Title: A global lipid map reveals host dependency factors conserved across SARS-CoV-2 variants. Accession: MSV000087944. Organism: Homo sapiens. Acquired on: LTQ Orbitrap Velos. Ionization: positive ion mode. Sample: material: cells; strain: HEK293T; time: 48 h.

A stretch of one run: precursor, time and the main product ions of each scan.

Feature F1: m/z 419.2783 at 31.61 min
268.960  100
254.921  80
401.408  14
359.315  12
127.086  11
337.291  10
275.178  9
336.418  7
361.216  6
149.065  5
350.978  4
301.219  4
293.226  4
402.486  4
320.751  4
363.278  3
71.100  3
377.317  2
256.089  2
187.042  2
313.341  2

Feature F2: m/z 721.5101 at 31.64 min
638.914  100
397.287  78
661.624  70
703.712  69
663.558  60
581.464  47
647.528  46
677.150  39
660.548  39
465.486  34
183.953  33
571.552  31
623.577  28
639.728  28
677.882  26
653.178  24
395.392  23
579.346  23
702.991  23
551.339  21
401.265  21
385.233  20
564.268  19
597.697  19
636.248  17
412.898  16
494.226  15
694.817  14

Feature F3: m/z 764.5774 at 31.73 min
746.653  100
745.762  45
682.959  34
623.919  33
704.587  32
706.430  27
696.860  25
705.636  18
599.426  16
681.930  15
747.700  15
600.309  13
541.065  11
628.091  11
663.367  11
262.193  9
573.584  9
595.517  8
416.115  8
585.580  8
721.596  8
184.038  8
542.454  8
680.124  8
331.237  8
694.816  8
345.351  8
729.870  7

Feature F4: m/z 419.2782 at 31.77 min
269.034  100
255.001  55
337.225  17
351.139  12
401.439  10
149.122  9
361.232  8
265.287  6
261.294  6
293.335  6
127.166  6
275.222  5
359.373  5
348.395  3
361.876  3
301.236  3
193.234  3
268.166  3
135.113  2
315.320  2
334.174  2
291.167  2

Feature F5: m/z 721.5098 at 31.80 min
639.183  100
437.266  87
597.490  74
704.663  71
663.430  69
581.256  68
703.723  53
653.345  53
184.087  51
702.920  43
364.416  41
661.328  35
340.371  32
438.224  31
640.077  26
531.375  23
546.518  23
371.322  22
358.982  21
521.193  20
652.285  19
664.857  19
397.435  19
585.103  19
562.522  19
211.266  18
307.278  18
415.170  18

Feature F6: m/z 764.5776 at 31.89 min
746.684  100
745.808  31
690.890  21
679.603  15
704.642  14
682.450  14
663.628  13
696.239  12
747.807  11
721.820  11
614.923  11
638.795  10
576.762  10
683.462  9
706.617  9
623.485  8
729.043  8
629.085  8
696.992  8
613.322  7
465.069  7
414.656  7
640.729  6
592.290  6
734.785  6
427.259  6
666.821  6
480.467  5

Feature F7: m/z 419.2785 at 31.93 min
269.035  100
255.053  71
359.193  12
401.494  10
337.224  10
149.001  9
293.254  6
275.191  6
361.259  5
351.137  4
373.432  4
301.203  4
383.282  3
334.384  3
187.039  2
123.063  2
362.275  2

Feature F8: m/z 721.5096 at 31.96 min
639.059  100
663.484  83
184.013  46
703.505  46
653.499  37
661.437  32
437.292  32
702.861  27
704.456  25
570.993  24
601.704  23
620.717  23
622.133  22
397.402  22
493.472  21
287.133  20
576.951  19
454.738  19
445.284  16
443.132  14
399.463  14
575.598  13
352.659  13
597.944  12
689.689  12
427.286  12
541.418  12
185.218  12

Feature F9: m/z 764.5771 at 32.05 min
746.667  100
745.603  33
704.673  30
696.974  22
681.992  16
679.467  16
683.017  15
625.434  14
696.270  13
733.608  11
677.881  8
705.781  7
737.926  7
663.647  7
747.661  7
604.683  7
706.422  7
592.559  6
703.644  6
662.970  6
614.361  6
576.484  6
497.547  6
613.708  5
649.414  5
610.824  5
486.179  5
620.336  5

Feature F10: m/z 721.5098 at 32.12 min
184.146  100
653.108  48
639.268  47
703.601  45
437.393  42
597.561  22
577.748  21
439.444  20
660.408  20
651.581  19
469.448  19
584.982  18
663.329  18
390.109  18
553.595  18
702.504  18
636.421  17
357.424  17
704.400  17
640.172  16
631.777  16
581.051  15
595.305  15
413.284  15
463.450  14
366.425  14
409.333  14
453.390  14

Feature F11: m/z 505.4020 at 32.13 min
487.503  100
447.264  50
423.104  48
488.453  34
437.149  32
486.848  25
445.329  19
333.763  15
361.161  14
355.306  14
423.849  14
469.374  13
391.370  10
421.365  10
245.105  10
403.425  10
379.148  10
438.006  10
364.996  9
420.071  9
359.368  9
495.938  9
254.934  8
496.955  8
351.177  7
373.374  7
149.094  7
409.203  6

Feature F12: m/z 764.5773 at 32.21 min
746.601  100
682.350  21
745.655  20
695.968  16
663.426  13
623.669  10
703.463  9
681.441  9
184.059  8
628.705  8
484.525  7
622.390  7
697.032  7
640.746  7
607.340  6
676.544  6
704.663  6
467.552  5
595.580  5
537.700  5
666.615  5
708.683  5
747.483  5
613.896  4
680.039  4
620.204  4
735.177  4
520.830  4

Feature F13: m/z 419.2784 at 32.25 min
268.972  100
254.947  94
337.235  26
361.216  14
293.199  12
127.041  10
275.177  10
149.069  9
336.335  9
85.059  8
186.988  8
359.227  8
376.734  5
351.024  5
113.139  5
401.421  4
301.206  4
371.314  4
279.064  3
389.340  3
303.048  3
264.941  3
363.091  2
137.073  2
400.260  2

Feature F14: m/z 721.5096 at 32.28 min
639.181  100
653.127  96
663.449  92
636.543  50
702.739  49
184.067  44
703.738  44
397.360  36
635.871  28
579.540  26
437.326  23
585.443  21
185.125  20
685.352  19
665.311  18
571.112  17
597.600  17
554.366  17
576.860  17
449.385  16
704.429  16
464.724  15
647.559  15
519.316  15
370.459  15
509.298  14
562.237  14
561.528  12

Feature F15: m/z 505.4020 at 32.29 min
487.467  100
423.124  91
445.350  52
488.354  49
437.119  39
446.460  34
461.491  32
447.229  27
370.706  22
460.507  19
363.113  19
424.373  18
497.034  18
365.134  18
438.114  18
341.211  17
338.758  16
329.333  15
469.513  14
417.258  14
253.101  14
273.211  14
165.118  12
355.117  12
415.184  12
359.120  10
448.323  10
441.208  9

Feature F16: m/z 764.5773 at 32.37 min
746.666  100
745.675  46
679.788  28
696.315  18
706.652  18
682.139  17
681.506  16
663.490  15
704.887  15
682.849  14
697.106  14
595.578  14
614.959  14
638.924  13
628.981  12
728.487  10
478.314  9
624.286  8
184.116  8
576.545  8
493.506  8
507.126  8
693.687  8
431.136  7
607.459  6
719.608  6
623.139  6
613.928  6

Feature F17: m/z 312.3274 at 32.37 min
295.323  100
294.225  97
252.161  55
277.327  28
269.324  23
152.192  20
102.125  19
180.199  14
250.213  12
254.258  11
230.171  11
276.270  11
231.112  10
149.091  10
164.954  8
255.104  8
226.235  8
256.229  8
187.037  8
268.209  7
239.178  7
73.055  7
284.319  7
82.962  6
280.186  6
97.126  6
209.235  5
101.092  4

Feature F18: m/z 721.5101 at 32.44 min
639.297  100
663.366  62
437.384  60
635.892  55
579.262  54
661.257  51
653.181  50
703.504  48
398.394  46
557.097  39
521.248  32
636.570  31
587.447  30
184.060  30
704.678  29
661.966  26
685.714  25
580.993  24
577.305  20
405.341  20
618.263  19
547.417  19
540.412  18
415.171  18
595.243  17
358.403  16
621.846  16
533.681  16

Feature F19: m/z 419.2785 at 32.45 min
268.984  100
254.971  48
337.225  17
275.219  11
359.121  7
351.094  6
401.450  6
293.088  5
402.324  5
269.782  4
127.113  4
149.001  3
361.374  3
301.191  3
313.241  3
373.400  2
333.855  2
302.978  2
383.171  2

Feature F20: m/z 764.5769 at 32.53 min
746.645  100
663.499  30
706.573  29
745.709  29
682.878  20
681.880  19
747.740  16
721.486  14
701.675  12
704.743  11
758.129  10
535.105  10
697.114  10
629.089  9
637.689  9
734.842  9
463.091  8
590.544  8
614.720  8
525.593  7
666.024  7
424.402  7
695.623  7
703.797  7
592.614  7
521.472  6
607.552  6
466.365  6

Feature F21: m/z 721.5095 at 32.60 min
661.236  100
184.045  76
397.432  68
663.472  66
703.540  63
638.811  62
597.549  52
579.156  49
640.182  46
636.730  43
571.136  40
639.508  37
653.182  37
623.605  37
687.495  37
465.386  36
605.204  36
437.200  30
467.414  29
557.370  29
601.562  29
540.569  28
603.088  26
302.264  25
384.824  23
468.387  22
581.909  21
181.061  20

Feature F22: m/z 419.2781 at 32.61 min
268.962  100
254.935  78
337.111  18
401.318  17
268.157  9
350.993  9
293.171  7
301.374  7
127.075  6
336.187  6
275.104  5
304.210  5
331.367  3
303.142  3
149.038  3
349.326  3
377.355  3
361.250  2
211.152  2
186.982  2
274.145  2
261.020  2

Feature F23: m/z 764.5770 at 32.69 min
746.738  100
745.694  41
697.019  21
747.756  17
696.174  17
704.166  17
704.837  13
615.176  12
682.188  11
614.230  11
626.348  10
683.018  10
679.292  9
728.553  8
706.164  8
756.184  7
613.172  7
184.035  6
689.794  6
475.529  6
604.333  6
663.482  5
501.318  5
737.287  5
565.327  4
632.704  4
515.147  4
465.335  4

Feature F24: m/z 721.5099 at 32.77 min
639.094  100
703.564  52
437.271  46
184.080  46
653.742  30
661.230  28
397.338  20
571.106  17
652.878  17
636.290  15
585.098  14
702.459  14
534.944  14
577.215  12
479.770  11
365.358  11
663.390  11
465.349  10
595.301  9
475.051  9
619.720  9
398.447  8
574.522  8
533.432  8
557.037  8
185.056  8
679.728  8
292.258  8

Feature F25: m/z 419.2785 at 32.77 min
269.047  100
255.011  58
337.275  8
359.186  8
275.156  7
351.091  5
149.085  5
361.389  5
293.256  4
187.060  3
197.108  3
127.126  3
267.973  3
334.250  3
277.196  2
71.092  2

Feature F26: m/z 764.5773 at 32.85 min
746.623  100
745.486  40
696.518  30
682.268  23
706.513  23
663.448  20
683.012  14
704.476  11
614.706  10
600.322  10
679.302  9
736.466  9
501.266  9
747.779  9
567.597  8
607.554  7
364.342  7
703.551  6
666.695  6
701.572  6
702.759  5
601.160  5
692.192  5
475.556  5
718.972  5
680.511  5
627.545  5
705.411  5

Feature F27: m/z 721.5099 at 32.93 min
639.256  100
703.452  41
397.378  27
571.265  25
437.354  24
184.202  22
663.416  22
636.406  21
652.469  21
597.584  20
661.268  20
503.766  17
415.110  17
677.404  16
601.487  16
534.225  15
688.453  13
439.380  12
366.400  12
429.277  11
581.608  11
591.278  11
364.344  11
563.554  11
579.402  10
513.626  10
411.384  10
634.851  10

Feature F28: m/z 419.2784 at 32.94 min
268.925  100
254.975  93
337.079  20
127.138  14
401.290  10
275.062  8
148.998  8
293.124  8
350.956  7
261.119  6
361.273  6
301.186  5
345.261  4
358.732  4
402.347  4
375.340  4
359.359  4
289.219  3
85.098  3
244.931  3
256.275  3
304.089  3
211.058  3
279.278  3
334.691  2
328.042  2
137.087  2

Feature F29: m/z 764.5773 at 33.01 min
746.659  100
745.716  52
663.507  35
682.388  25
696.408  20
623.394  18
184.127  18
338.154  15
748.504  14
704.689  13
615.039  13
613.973  13
705.666  12
706.544  11
601.104  10
487.340  9
720.238  8
683.145  8
755.314  7
379.401  7
547.304  7
628.235  7
701.671  6
271.243  6
719.483  6
629.386  6
658.139  6
612.522  6

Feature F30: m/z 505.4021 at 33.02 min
437.147  100
423.030  83
488.502  51
447.228  45
463.257  34
445.303  33
424.079  27
368.972  27
417.424  24
446.123  24
341.097  23
420.297  23
443.366  22
253.131  22
448.034  22
365.187  21
402.214  20
421.276  16
354.958  16
362.821  16
461.397  15
462.281  15
307.064  15
389.144  15
407.226  15
431.223  14
377.248  14
317.288  13

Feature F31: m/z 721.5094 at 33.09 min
639.328  100
571.155  43
597.618  28
653.220  26
703.629  24
581.353  21
605.192  18
547.472  18
663.734  17
397.437  17
702.608  16
366.447  16
663.110  14
557.107  13
585.758  12
636.522  12
675.861  12
638.118  12
665.414  11
287.253  11
523.227  11
661.187  10
184.171  10
621.407  10
347.187  10
499.420  10
464.244  10
657.489  10

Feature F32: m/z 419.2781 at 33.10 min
269.011  100
254.984  77
337.248  18
401.465  17
351.115  7
361.180  7
293.267  6
267.712  5
254.152  4
265.167  4
275.211  4
289.283  4
127.157  4
400.354  4
303.144  3
148.981  3
373.247  3
301.261  3
345.301  3
84.912  2

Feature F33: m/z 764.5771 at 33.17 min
746.727  100
682.049  23
696.139  19
704.486  15
745.686  13
614.132  11
638.249  11
628.629  11
696.953  10
706.514  10
747.587  9
679.556  8
623.508  8
600.633  7
716.880  6
648.756  6
545.339  6
510.271  6
701.548  5
592.481  5
624.302  5
705.468  5
663.392  5
610.153  5
683.140  4
493.329  4
694.813  4
658.638  4

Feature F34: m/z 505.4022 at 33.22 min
423.020  100
447.025  98
487.517  88
437.206  71
488.448  67
355.146  54
283.072  52
445.804  49
340.954  39
364.896  31
420.109  31
355.839  29
424.238  28
443.377  27
444.770  25
435.414  25
313.270  24
327.240  23
361.280  22
453.509  20
369.065  19
417.485  19
181.174  18
329.306  18
389.191  16
414.961  16
447.744  16
240.973  15

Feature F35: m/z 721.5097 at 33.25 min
639.360  100
437.341  80
663.544  69
581.296  65
675.511  52
576.524  39
184.053  39
704.504  34
653.320  34
317.204  34
556.916  32
636.254  31
595.142  31
601.482  28
438.397  28
473.487  28
554.161  27
660.644  26
188.118  24
339.381  23
537.688  22
685.606  22
703.618  22
565.591  21
597.331  20
411.153  20
539.639  19
640.096  19

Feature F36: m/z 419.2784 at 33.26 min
269.010  100
255.012  74
337.331  13
275.167  12
351.117  12
401.445  11
149.073  8
359.177  6
293.234  4
358.268  3
301.132  3

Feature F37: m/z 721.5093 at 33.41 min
639.133  100
663.488  51
653.266  40
597.616  37
183.944  34
577.182  34
556.829  28
581.288  28
465.311  27
397.231  26
703.868  25
636.407  24
702.544  21
437.339  15
661.025  15
443.955  13
609.863  12
605.006  12
661.766  12
571.223  11
647.238  11
365.390  11
447.448  11
357.299  11
603.231  10
625.655  10
468.827  10
562.528  10

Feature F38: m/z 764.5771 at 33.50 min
746.590  100
745.686  28
705.657  25
682.010  18
679.586  17
663.625  15
648.563  15
697.027  14
467.319  12
370.206  11
747.542  11
662.992  11
624.778  11
699.456  10
613.555  10
676.469  9
183.978  9
696.149  9
623.545  9
395.321  8
579.643  8
748.329  8
665.606  8
682.718  7
497.514  7
754.921  7
706.652  6
749.352  6

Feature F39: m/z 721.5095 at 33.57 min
639.217  100
437.264  56
663.774  43
635.668  41
653.552  41
605.170  36
661.245  35
579.307  35
703.486  28
397.450  28
417.797  27
585.069  25
557.277  20
702.489  19
419.402  19
623.660  18
601.719  17
525.317  16
562.511  15
577.074  15
581.173  15
498.172  15
595.092  14
677.621  14
184.105  14
464.943  14
704.577  13
381.462  12

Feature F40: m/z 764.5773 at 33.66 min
746.664  100
745.643  44
704.411  25
696.027  23
706.518  21
747.375  16
682.982  16
614.856  15
663.575  14
618.762  10
705.300  9
696.947  9
733.460  9
678.773  9
694.679  8
547.325  7
639.092  7
219.106  7
623.014  7
579.786  6
682.169  6
674.687  6
629.000  6
285.229  5
318.136  5
335.413  5
625.298  5
720.439  5

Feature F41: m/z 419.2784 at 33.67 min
269.025  100
254.994  73
337.247  32
275.240  12
336.366  10
293.314  9
351.179  8
401.455  8
359.254  8
149.052  7
301.340  4
361.338  3
363.311  3
345.292  3
283.162  3
377.252  3
269.795  2
267.323  2
334.202  2

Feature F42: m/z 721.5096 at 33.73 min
639.025  100
663.345  85
397.311  70
437.157  60
661.237  58
557.143  51
653.257  45
581.350  41
580.564  41
184.084  40
597.464  40
703.526  39
647.296  39
605.491  34
533.427  34
623.677  33
678.698  30
269.239  29
584.554  27
365.408  27
585.227  27
571.356  27
636.275  26
465.005  24
489.350  24
563.564  24
550.292  22
555.265  21

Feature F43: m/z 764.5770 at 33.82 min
746.536  100
696.117  45
682.346  39
745.674  38
704.191  35
697.050  16
705.888  12
690.616  11
683.225  11
644.832  11
747.649  10
615.025  10
663.541  10
521.507  9
623.964  9
627.893  9
707.520  9
502.443  8
628.841  7
680.888  7
509.292  6
480.159  6
622.408  6
625.846  6
512.686  6
601.159  5
614.250  5
507.563  5

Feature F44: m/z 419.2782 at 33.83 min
268.963  100
254.985  68
337.181  13
351.110  10
359.275  8
127.138  7
401.385  6
149.058  6
85.110  4
301.221  3
392.403  3
187.074  3
376.677  2

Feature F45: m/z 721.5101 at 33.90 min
638.997  100
703.633  75
663.597  72
397.372  69
653.262  65
652.136  53
661.579  49
184.081  45
639.696  43
485.374  31
660.417  29
631.565  29
583.918  25
623.677  25
636.371  25
637.346  24
702.839  24
601.787  24
455.330  22
437.103  21
571.403  20
581.486  19
400.989  18
557.634  17
597.388  17
606.426  16
684.770  13
549.584  13

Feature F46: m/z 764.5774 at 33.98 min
746.582  100
745.618  29
696.323  27
682.144  16
493.427  15
747.537  14
615.079  13
663.461  13
682.809  12
697.133  10
704.439  10
195.009  10
600.072  9
681.344  9
679.170  8
640.719  6
648.342  6
509.005  6
624.355  6
460.369  6
705.457  5
507.477  5
555.681  5
534.483  5
613.859  5
748.838  5
597.451  4
674.415  4

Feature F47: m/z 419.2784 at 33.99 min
269.039  100
255.011  64
337.026  21
149.038  10
293.190  10
275.137  7
359.261  7
351.110  6
401.436  6
402.476  5
361.344  4
267.711  4
334.096  3
244.959  2
